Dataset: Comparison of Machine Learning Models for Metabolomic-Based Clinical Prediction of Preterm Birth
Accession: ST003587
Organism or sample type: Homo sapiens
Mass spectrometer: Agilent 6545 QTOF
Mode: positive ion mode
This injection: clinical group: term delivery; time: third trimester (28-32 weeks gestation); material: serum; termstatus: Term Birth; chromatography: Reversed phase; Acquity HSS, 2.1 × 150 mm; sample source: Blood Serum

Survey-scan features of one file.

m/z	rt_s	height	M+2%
137.060	168	7.5e2	-
353.082	168	1.3e3	-
193.094	168	8.1e2	-
164.068	169	1.5e3	-
224.126	169	2.4e3	-
240.122	169	9.6e2	-
125.986	169	5.0e3	-
185.041	170	1.3e3	-
176.070	170	1.7e3	-
334.172	170	1.9e3	-
216.123	171	1.4e3	-
299.159	171	8.4e2	-
307.161	171	7.5e2	-
147.052	171	4.8e3	-
218.174	171	2.4e3	-
123.091	171	1.6e3	-
240.084	171	1.1e3	-
321.141	172	1.9e3	-
320.157	172	1.8e3	-
233.099	172	1.0e3	-
186.956	172	8.3e2	-
182.078	172	1.6e3	-
212.089	172	1.6e3	-
284.111	172	1.1e3	-
154.048	172	8.8e2	-
224.089	173	1.2e3	-
142.976	173	9.7e2	-
207.087	173	5.7e3	-
197.078	173	5.4e3	-
201.073	173	5.3e3	-
215.088	173	4.0e3	-
171.062	173	3.1e3	-
130.065	174	1.3e3	-
152.107	174	8.2e2	-
167.067	174	4.3e3	-
274.164	174	7.6e2	-
200.071	174	5.1e3	-
144.101	174	9.0e2	-
289.124	175	1.4e3	-
122.096	175	8.4e2	-
155.068	175	8.3e2	-
133.099	175	7.9e2	-
302.146	175	1.0e3	-
133.031	175	1.2e3	-
199.057	175	1.2e3	-
290.158	175	1.0e3	-
259.074	176	3.1e3	-
255.083	176	1.9e3	-
184.169	176	2.0e3	-
233.077	177	1.9e3	-
87.028	177	7.4e2	-
219.053	177	1.5e3	-
367.062	178	2.2e3	-
296.064	178	9.5e2	-
212.148	178	1.1e3	-
117.540	178	1.1e3	-
239.138	179	3.9e3	-
156.102	179	2.0e3	-
116.070	179	1.5e3	-
212.128	179	1.7e3	-
188.031	179	9.3e2	-
220.116	179	2.9e3	-
273.093	179	2.5e3	-
138.052	179	1.9e3	-
181.047	179	1.1e3	-
379.710	179	1.1e3	-
242.100	180	4.0e3	-
95.012	180	1.3e3	-
206.138	180	9.6e2	-
170.045	180	1.4e3	-
192.026	181	1.7e3	-
195.063	181	1.5e3	-
178.123	181	8.5e2	-
147.030	181	1.6e3	-
437.310	181	9.4e2	-
223.106	181	8.8e2	-
121.520	181	7.4e2	-
180.063	181	2.7e3	-
249.159	181	1.9e3	-
249.064	181	1.2e3	-
102.033	181	7.6e2	-
218.137	182	2.2e3	-
305.119	182	1.5e3	-
289.124	182	2.4e3	-
203.088	182	1.3e3	-
146.117	182	1.0e3	-
192.063	183	1.1e3	-
167.067	183	2.0e3	-
176.073	184	3.4e3	-
171.099	184	2.7e3	-
238.106	184	1.7e3	-
248.148	184	7.8e2	-
170.081	184	1.4e3	-
291.131	184	1.1e3	-
201.073	185	6.2e3	-
156.037	185	1.6e3	-
170.118	185	1.5e3	-
257.098	185	4.3e3	-
185.078	185	3.7e3	-
110.013	185	3.4e3	-
215.088	185	2.4e3	-
225.035	185	1.6e3	-
293.146	185	1.3e3	-
337.172	185	1.2e3	-
138.512	185	1.1e3	-
203.053	185	1.0e3	-
107.966	185	8.9e2	-
334.111	185	8.6e2	-
261.012	185	8.2e2	-
253.066	185	8.2e2	-
140.068	185	5.8e3	-
151.039	185	4.6e3	-
169.097	185	2.5e3	-
265.023	185	1.6e3	-
184.094	185	1.4e3	-
451.104	185	1.3e3	-
288.030	185	1.2e3	-
90.976	185	1.1e3	-
200.045	185	1.0e3	-
163.034	185	9.0e2	-
227.052	185	8.3e2	-
131.028	185	7.7e2	-
223.055	185	7.7e2	-
261.121	186	3.3e3	-
279.130	186	2.1e3	-
339.027	186	1.3e3	-
144.101	186	1.3e3	-
319.162	187	3.1e3	-
230.114	187	1.8e3	-
189.074	187	1.4e3	-
201.109	187	4.2e3	-
208.133	187	2.2e3	-
194.079	188	4.1e3	-
282.130	188	8.3e2	-
172.133	188	1.9e3	-
251.054	188	1.1e3	-
225.109	188	1.1e3	-
319.135	189	1.2e3	-
219.053	189	4.3e3	-
224.089	189	2.3e3	-
224.127	189	2.3e3	-
204.159	189	1.3e3	-
87.028	190	1.4e3	-
107.541	190	1.1e3	-
144.080	190	7.8e2	-
244.086	190	2.1e3	-
210.074	190	1.3e3	-
471.229	190	9.7e2	-
227.138	191	3.9e3	-
300.133	191	2.5e3	-
156.102	191	9.5e2	-
168.100	191	2.0e3	-
242.100	192	2.5e3	-
100.112	192	1.2e3	-
155.070	192	9.7e2	-
235.055	192	9.7e2	-
137.059	192	7.8e2	-
287.109	192	3.3e3	-
146.117	192	2.6e3	-
126.055	192	1.2e3	-
206.080	192	8.1e2	-
258.206	192	8.1e2	-
277.123	192	1.2e3	-
108.044	192	9.2e2	-
185.128	193	4.0e3	-
247.114	193	2.4e3	-
227.052	193	9.6e2	-
231.083	193	4.9e3	-
199.106	193	2.2e3	-
126.090	193	9.0e2	-
259.114	193	1.6e3	-
208.094	194	2.1e3	-
283.164	194	1.1e3	-
111.043	194	8.6e2	-
190.143	194	2.6e3	-
279.100	194	1.3e3	-
303.103	194	1.1e3	-
214.143	195	2.4e3	-
143.070	195	1.9e3	-
273.130	195	3.5e3	-
165.052	195	9.6e2	-
249.064	195	1.9e3	-
165.112	196	5.4e3	-
276.143	196	2.4e3	-
102.033	196	1.7e3	-
306.149	196	1.6e3	-
182.138	196	1.1e3	-
140.143	196	8.3e2	-
169.083	196	5.9e3	-
175.034	196	2.9e3	-
169.016	196	1.8e3	-
103.075	196	9.0e2	-
153.052	196	1.4e3	-
131.036	196	8.1e2	-
404.214	197	3.5e3	-
105.525	197	9.7e2	-
244.128	197	1.2e3	-
164.068	197	1.0e3	-
189.075	197	2.6e3	-
491.654	197	8.1e2	-
